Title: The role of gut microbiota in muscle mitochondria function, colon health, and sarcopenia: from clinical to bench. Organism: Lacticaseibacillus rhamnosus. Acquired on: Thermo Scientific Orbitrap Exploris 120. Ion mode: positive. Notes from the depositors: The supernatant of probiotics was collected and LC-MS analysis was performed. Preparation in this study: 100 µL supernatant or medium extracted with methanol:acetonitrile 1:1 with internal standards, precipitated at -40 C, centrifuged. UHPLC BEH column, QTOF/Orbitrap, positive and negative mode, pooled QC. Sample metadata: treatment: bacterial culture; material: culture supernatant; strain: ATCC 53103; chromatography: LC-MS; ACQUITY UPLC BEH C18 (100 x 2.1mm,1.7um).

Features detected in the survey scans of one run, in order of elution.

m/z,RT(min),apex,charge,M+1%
525.3,4.36,2.9e6,-,-
299.7,4.36,2.8e6,-,-
275.0,4.36,2.7e6,-,-
813.4,4.36,1.4e6,1,42
473.2,4.36,1.4e6,-,-
488.7,4.36,1.3e6,-,-
530.3,4.36,1.1e6,-,-
985.0,4.36,1.0e6,1,47
872.4,4.36,9.9e5,1,36
374.2,4.36,9.0e5,-,-
985.5,4.36,8.7e5,1,33
748.4,4.36,8.6e5,-,-
237.6,4.36,8.2e5,-,-
483.2,4.36,7.6e5,-,-
409.1,4.36,7.5e5,-,-
489.2,4.36,7.3e5,-,-
516.3,4.36,5.9e5,-,-
587.3,4.36,5.7e5,-,-
317.1,4.36,5.6e5,-,-
234.1,4.37,4.8e6,-,-
456.2,4.37,4.1e6,1,11
243.1,4.37,2.9e6,-,-
252.1,4.37,2.6e6,1,9
220.1,4.37,2.0e6,1,13
256.0,4.37,1.8e6,-,-
456.7,4.37,1.8e6,1,48
262.1,4.37,1.6e6,-,-
513.3,4.37,1.2e6,1,19
505.0,4.37,9.3e5,-,-
274.0,4.37,9.1e5,-,-
513.8,4.37,8.7e5,-,-
466.7,4.37,8.5e5,-,-
473.7,4.37,8.3e5,-,-
263.1,4.37,8.1e5,-,-
264.1,4.37,7.6e5,-,-
148.1,4.37,7.2e5,-,-
709.9,4.37,6.8e5,-,-
467.2,4.37,5.4e5,-,-
511.2,4.37,5.1e5,-,-
259.1,4.38,7.1e6,1,14
247.1,4.38,3.4e6,1,12
638.3,4.38,3.2e6,-,-
638.8,4.38,2.4e6,-,-
235.1,4.38,1.8e6,-,-
589.3,4.38,1.3e6,-,-
994.4,4.38,1.1e6,-,-
752.9,4.38,9.1e5,-,-
178.1,4.38,8.6e5,-,-
505.0,4.38,8.4e5,-,-
331.0,4.38,6.7e5,1,22
210.1,4.38,5.7e5,-,-
354.0,4.38,5.5e5,-,-
439.2,4.38,5.0e5,-,-
294.2,4.39,7.9e6,1,25
361.2,4.39,6.7e6,1,14
385.2,4.39,6.6e6,1,12
276.1,4.39,3.6e6,-,-
280.1,4.39,3.2e6,1,15
204.1,4.39,2.9e6,1,9
629.3,4.39,2.4e6,1,24
385.7,4.39,2.2e6,-,-
282.1,4.39,1.8e6,-,-
320.1,4.39,1.5e6,-,-
629.8,4.39,1.5e6,-,-
310.1,4.39,1.2e6,-,-
682.8,4.39,1.0e6,-,-
268.1,4.39,1.0e6,-,-
411.0,4.39,9.6e5,-,-
192.1,4.39,7.9e5,-,-
548.3,4.39,7.5e5,-,-
250.1,4.39,7.5e5,-,-
589.8,4.39,6.8e5,-,-
678.3,4.39,6.5e5,1,42
765.4,4.39,4.9e5,-,-
749.4,4.39,4.8e5,-,-
954.4,4.40,5.8e6,1,45
432.7,4.40,3.5e6,-,-
769.4,4.40,2.8e6,1,44
319.2,4.40,2.6e6,-,-
328.1,4.40,2.5e6,-,-
293.1,4.40,2.0e6,-,-
538.3,4.40,1.9e6,1,16
219.1,4.40,1.4e6,-,-
347.2,4.40,1.3e6,-,-
789.3,4.40,1.1e6,1,41
477.7,4.40,9.2e5,-,-
602.8,4.40,9.1e5,-,-
538.8,4.40,9.0e5,-,-
414.9,4.40,7.6e5,-,-
931.9,4.40,6.1e5,-,-
301.1,4.40,6.1e5,-,-
718.3,4.40,5.5e5,-,-
603.3,4.40,5.4e5,-,-
1014.5,4.40,5.2e5,1,56
678.8,4.40,5.0e5,-,-
588.8,4.40,4.6e5,-,-
342.2,4.41,5.0e6,-,-
682.3,4.41,2.1e6,1,35
404.2,4.41,1.8e6,1,18
478.8,4.41,1.6e6,-,-
